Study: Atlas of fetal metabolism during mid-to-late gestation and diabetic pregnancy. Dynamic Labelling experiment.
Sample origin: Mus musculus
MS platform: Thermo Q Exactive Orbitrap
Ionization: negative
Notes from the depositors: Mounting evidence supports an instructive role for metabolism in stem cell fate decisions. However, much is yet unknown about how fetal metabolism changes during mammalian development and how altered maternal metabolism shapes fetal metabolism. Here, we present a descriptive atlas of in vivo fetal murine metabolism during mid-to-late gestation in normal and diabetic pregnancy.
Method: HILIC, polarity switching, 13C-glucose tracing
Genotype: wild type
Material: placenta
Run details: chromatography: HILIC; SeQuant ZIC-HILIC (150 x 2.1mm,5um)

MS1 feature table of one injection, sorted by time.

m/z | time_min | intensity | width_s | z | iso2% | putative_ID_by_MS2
555.2708 | 1.69 | 4.1e5 | 9 | 1 | - |
307.2632 | 1.69 | 3.9e5 | 18 | - | - |
748.5237 | 1.69 | 3.4e5 | 12 | - | - |
764.5206 | 1.69 | 2.9e5 | 12 | - | - |
309.2790 | 1.69 | 2.7e5 | 18 | - | - |
199.1691 | 1.74 | 6.5e6 | 12 | 1 | - |
308.2951 | 1.74 | 2.0e6 | 11 | 1 | - |
866.5528 | 1.74 | 9.7e5 | 18 | 1 | - |
868.5680 | 1.74 | 7.3e5 | 21 | 1 | - |
310.3102 | 1.74 | 5.5e5 | 8 | - | - |
269.2117 | 1.74 | 5.5e5 | 12 | - | - |
339.2274 | 1.74 | 4.1e5 | 15 | - | - |
186.1123 | 1.74 | 3.6e5 | 18 | - | - |
894.5837 | 1.74 | 3.4e5 | 18 | 1 | - |
536.5027 | 1.74 | 3.3e5 | 12 | 1 | - |
248.0794 | 1.74 | 3.1e5 | 12 | - | - |
698.5551 | 1.74 | 2.9e5 | 15 | 1 | - |
213.1848 | 1.74 | 2.9e5 | 12 | - | - |
572.4798 | 1.74 | 2.9e5 | 8 | - | - |
280.2636 | 1.79 | 3.5e8 | 11 | 1 | 2 |
278.2483 | 1.79 | 4.1e7 | 11 | 1 | - |
254.2481 | 1.79 | 1.9e7 | 11 | 1 | - |
282.2793 | 1.79 | 1.1e7 | 11 | 1 | 2 |
292.2274 | 1.79 | 5.1e6 | 11 | 1 | - |
296.2586 | 1.79 | 4.7e6 | 11 | 1 | - |
294.2429 | 1.79 | 2.4e6 | 11 | - | - |
842.5529 | 1.79 | 2.4e6 | 21 | 1 | - |
205.1586 | 1.79 | 1.5e6 | 11 | 1 | - |
818.5532 | 1.79 | 1.4e6 | 24 | 1 | - |
870.5841 | 1.79 | 1.3e6 | 27 | 1 | 21 |
276.2328 | 1.79 | 1.1e6 | 11 | - | - |
324.2536 | 1.79 | 1.0e6 | 11 | - | - |
226.2165 | 1.79 | 9.8e5 | 12 | - | - |
171.1377 | 1.79 | 8.3e5 | 14 | - | - |
70.0659 | 1.79 | 7.9e5 | 11 | - | - |
308.2590 | 1.79 | 7.2e5 | 11 | - | - |
170.1173 | 1.79 | 5.9e5 | 24 | - | - |
310.2377 | 1.79 | 5.7e5 | 11 | - | - |
185.1534 | 1.79 | 2.9e5 | 11 | - | - |
157.1220 | 1.83 | 3.5e6 | 12 | 1 | - |
619.2870 | 1.83 | 2.1e6 | 12 | 1 | - | LPI 20:4, C29H49O12P [M-H]-
201.0215 | 1.83 | 1.9e6 | 9 | - | - |
135.0437 | 1.83 | 1.3e6 | 15 | - | - |
820.5682 | 1.83 | 1.2e6 | 24 | 1 | 17 |
599.3184 | 1.83 | 1.0e6 | 9 | 1 | - |
846.5843 | 1.83 | 9.2e5 | 27 | 1 | 29 |
314.2691 | 1.83 | 6.4e5 | 9 | - | - |
312.2536 | 1.83 | 5.6e5 | 14 | - | - |
792.5372 | 1.83 | 5.5e5 | 21 | 1 | - |
417.1543 | 1.83 | 5.4e5 | 12 | - | - |
761.5432 | 1.83 | 5.1e5 | 15 | 1 | - |
524.2976 | 1.83 | 4.0e5 | 9 | - | - |
199.0059 | 1.88 | 4.0e6 | 9 | - | - |
480.3081 | 1.88 | 2.0e6 | 12 | 1 | - |
763.5585 | 1.88 | 1.9e6 | 18 | 1 | 12 |
436.2819 | 1.88 | 1.6e6 | 12 | 1 | - |
321.0429 | 1.88 | 1.4e6 | 9 | - | - |
524.2764 | 1.88 | 7.4e5 | 12 | 1 | - |
500.2767 | 1.88 | 7.3e5 | 12 | - | - |
462.2977 | 1.88 | 7.1e5 | 12 | - | - |
478.2925 | 1.88 | 6.5e5 | 9 | 1 | - |
628.3236 | 1.88 | 6.0e5 | 9 | - | - |
794.5527 | 1.88 | 5.6e5 | 24 | 1 | - |
343.1904 | 1.88 | 5.3e5 | 18 | - | - |
464.3132 | 1.88 | 4.5e5 | 12 | - | - |
119.0487 | 1.88 | 3.7e5 | 9 | - | - |
571.2868 | 1.88 | 3.2e5 | 9 | - | - |
165.0394 | 1.88 | 3.0e5 | 12 | - | - |
616.4692 | 1.88 | 2.9e5 | 15 | 1 | - |
584.3550 | 1.93 | 9.7e6 | 12 | 1 | 6 |
437.2662 | 1.93 | 3.0e6 | 12 | 1 | - |
582.3397 | 1.93 | 2.7e6 | 12 | 1 | - |
580.3238 | 1.93 | 2.5e6 | 12 | 1 | - |
604.3238 | 1.93 | 2.5e6 | 12 | 1 | - |
435.2505 | 1.93 | 2.0e6 | 12 | 1 | - |
143.1063 | 1.93 | 1.6e6 | 12 | 1 | - |
452.2769 | 1.93 | 1.3e6 | 12 | 1 | - |
148.9512 | 1.93 | 9.7e5 | 12 | - | - |
433.2348 | 1.93 | 8.6e5 | 9 | - | - |
540.3289 | 1.93 | 5.7e5 | 9 | - | - |
457.2347 | 1.93 | 5.1e5 | 12 | - | - |
463.2819 | 1.93 | 4.8e5 | 12 | - | - |
522.3548 | 1.93 | 2.9e5 | 12 | - | - |
556.3238 | 1.98 | 1.6e7 | 13 | 1 | 6 |
409.2348 | 1.98 | 6.2e6 | 13 | 1 | - |
243.1705 | 1.98 | 1.2e6 | 10 | - | - |
225.1849 | 1.98 | 8.4e5 | 10 | - | - |
494.3238 | 1.98 | 7.5e5 | 13 | - | - |
345.2059 | 1.98 | 5.6e5 | 13 | - | - |
554.3082 | 1.98 | 4.6e5 | 13 | - | - |
277.1550 | 1.98 | 4.1e5 | 13 | - | - |
514.2825 | 2.04 | 1.1e6 | 13 | - | - |
129.0907 | 2.04 | 6.8e5 | 13 | - | - |
313.1186 | 2.04 | 3.5e5 | 10 | - | - |
129.0543 | 2.10 | 3.1e6 | 13 | - | - |
185.0265 | 2.10 | 1.9e6 | 10 | - | - |
115.0750 | 2.10 | 1.0e6 | 13 | - | - |
202.1073 | 2.10 | 3.9e5 | 17 | - | - |
135.0437 | 2.15 | 1.1e6 | 14 | - | - |
201.1233 | 2.15 | 6.1e5 | 49 | - | - |
